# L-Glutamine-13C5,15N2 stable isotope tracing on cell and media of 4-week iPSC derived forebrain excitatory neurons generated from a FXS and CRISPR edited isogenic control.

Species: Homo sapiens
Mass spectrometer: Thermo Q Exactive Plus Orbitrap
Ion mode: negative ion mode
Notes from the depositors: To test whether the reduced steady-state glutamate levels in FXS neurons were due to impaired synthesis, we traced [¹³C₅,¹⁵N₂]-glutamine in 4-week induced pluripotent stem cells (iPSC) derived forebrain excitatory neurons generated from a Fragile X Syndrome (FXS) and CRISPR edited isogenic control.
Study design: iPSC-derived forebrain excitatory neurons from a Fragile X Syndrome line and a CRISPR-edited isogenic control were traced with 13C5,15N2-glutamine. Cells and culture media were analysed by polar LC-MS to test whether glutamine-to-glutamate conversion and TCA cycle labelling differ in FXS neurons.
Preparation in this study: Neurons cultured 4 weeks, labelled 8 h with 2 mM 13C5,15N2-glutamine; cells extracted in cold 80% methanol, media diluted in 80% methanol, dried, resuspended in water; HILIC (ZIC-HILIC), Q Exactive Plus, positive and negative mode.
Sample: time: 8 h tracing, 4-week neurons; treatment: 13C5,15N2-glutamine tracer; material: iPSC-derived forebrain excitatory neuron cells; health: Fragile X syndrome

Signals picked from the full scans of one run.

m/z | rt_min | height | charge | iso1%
215.010 | 7.66 | 1.8e5 | - | -
217.037 | 7.68 | 5.1e5 | - | -
215.041 | 7.68 | 3.9e5 | - | -
535.182 | 7.68 | 2.1e5 | 1 | 17
247.063 | 7.68 | 1.7e5 | - | -
299.099 | 7.68 | 1.6e5 | - | -
113.019 | 7.68 | 1.5e5 | - | -
236.077 | 7.68 | 1.5e5 | - | -
161.037 | 7.68 | 1.2e5 | - | -
215.049 | 7.68 | 1.0e5 | - | -
161.064 | 7.68 | 8.2e4 | - | -
166.050 | 7.68 | 7.4e4 | - | -
173.033 | 7.68 | 7.2e4 | - | -
120.065 | 7.68 | 7.1e4 | - | -
136.032 | 7.68 | 6.4e4 | - | -
261.059 | 7.68 | 6.3e4 | - | -
569.151 | 7.68 | 5.5e4 | - | -
389.087 | 7.68 | 5.5e4 | - | -
115.039 | 7.70 | 4.5e5 | - | -
118.053 | 7.70 | 2.5e5 | - | -
200.053 | 7.70 | 2.5e5 | - | -
212.054 | 7.70 | 1.6e5 | - | -
154.086 | 7.70 | 1.2e5 | - | -
122.063 | 7.73 | 3.6e5 | - | -
135.011 | 7.73 | 2.1e5 | - | -
91.039 | 7.73 | 1.7e5 | - | -
123.901 | 7.73 | 1.4e5 | - | -
357.124 | 7.73 | 1.1e5 | - | -
124.050 | 7.73 | 9.5e4 | - | -
340.070 | 7.73 | 6.8e4 | - | -
147.029 | 7.75 | 3.9e5 | - | -
235.076 | 7.75 | 2.8e5 | - | -
91.029 | 7.75 | 2.7e5 | - | -
79.955 | 7.75 | 2.4e5 | - | -
194.064 | 7.75 | 1.8e5 | - | -
115.027 | 7.75 | 1.6e5 | - | -
533.153 | 7.75 | 1.5e5 | - | -
367.061 | 7.75 | 1.4e5 | - | -
194.062 | 7.75 | 1.2e5 | - | -
259.091 | 7.75 | 1.2e5 | - | -
367.177 | 7.75 | 8.7e4 | - | -
275.069 | 7.75 | 7.9e4 | - | -
412.087 | 7.75 | 7.9e4 | - | -
451.106 | 7.75 | 7.1e4 | - | -
367.040 | 7.75 | 6.6e4 | - | -
202.072 | 7.75 | 6.1e4 | - | -
460.113 | 7.75 | 5.6e4 | - | -
74.529 | 7.75 | 5.5e4 | - | -
344.102 | 7.76 | 6.7e4 | - | -
139.984 | 7.77 | 4.2e5 | - | -
217.037 | 7.77 | 3.5e5 | - | -
250.093 | 7.77 | 2.8e5 | 1 | 29
305.104 | 7.77 | 2.7e5 | - | -
119.047 | 7.77 | 2.6e5 | - | -
278.088 | 7.77 | 2.4e5 | - | -
75.027 | 7.77 | 1.5e5 | - | -
207.050 | 7.77 | 1.3e5 | - | -
458.152 | 7.77 | 1.2e5 | - | -
234.098 | 7.77 | 1.1e5 | - | -
242.067 | 7.77 | 8.1e4 | - | -
418.159 | 7.77 | 8.0e4 | - | -
145.050 | 7.77 | 8.0e4 | - | -
366.884 | 7.77 | 7.5e4 | - | -
419.086 | 7.77 | 5.9e4 | - | -
187.041 | 7.77 | 5.9e4 | - | -
508.198 | 7.78 | 2.2e5 | - | -
367.333 | 7.78 | 1.2e5 | - | -
367.054 | 7.78 | 1.0e5 | - | -
455.167 | 7.78 | 9.4e4 | - | -
530.180 | 7.78 | 6.2e4 | - | -
266.151 | 7.78 | 5.7e4 | - | -
297.153 | 7.80 | 3.8e5 | - | -
463.094 | 7.80 | 2.7e5 | 1 | 22
144.066 | 7.80 | 2.2e5 | - | -
302.128 | 7.80 | 1.5e5 | - | -
200.041 | 7.80 | 1.4e5 | - | -
164.038 | 7.80 | 1.4e5 | - | -
369.121 | 7.80 | 1.2e5 | - | -
367.338 | 7.80 | 7.7e4 | - | -
360.132 | 7.80 | 7.5e4 | - | -
85.007 | 7.80 | 7.3e4 | - | -
438.142 | 7.80 | 7.0e4 | - | -
238.089 | 7.80 | 5.6e4 | - | -
284.033 | 7.80 | 7.5e4 | - | -
493.159 | 7.80 | 7.0e4 | - | -
116.927 | 7.82 | 1.3e5 | - | -
185.027 | 7.82 | 1.3e5 | - | -
206.066 | 7.82 | 1.2e5 | - | -
140.071 | 7.82 | 1.2e5 | - | -
103.998 | 7.82 | 9.8e4 | - | -
455.153 | 7.82 | 9.8e4 | - | -
360.011 | 7.82 | 8.6e4 | - | -
258.076 | 7.82 | 8.5e4 | - | -
313.944 | 7.82 | 8.3e4 | - | -
637.245 | 7.82 | 8.0e4 | - | -
327.180 | 7.82 | 7.2e4 | - | -
317.133 | 7.82 | 6.5e4 | - | -
248.094 | 7.82 | 5.7e4 | - | -
135.970 | 7.82 | 5.6e4 | - | -
223.090 | 7.83 | 3.2e5 | - | -
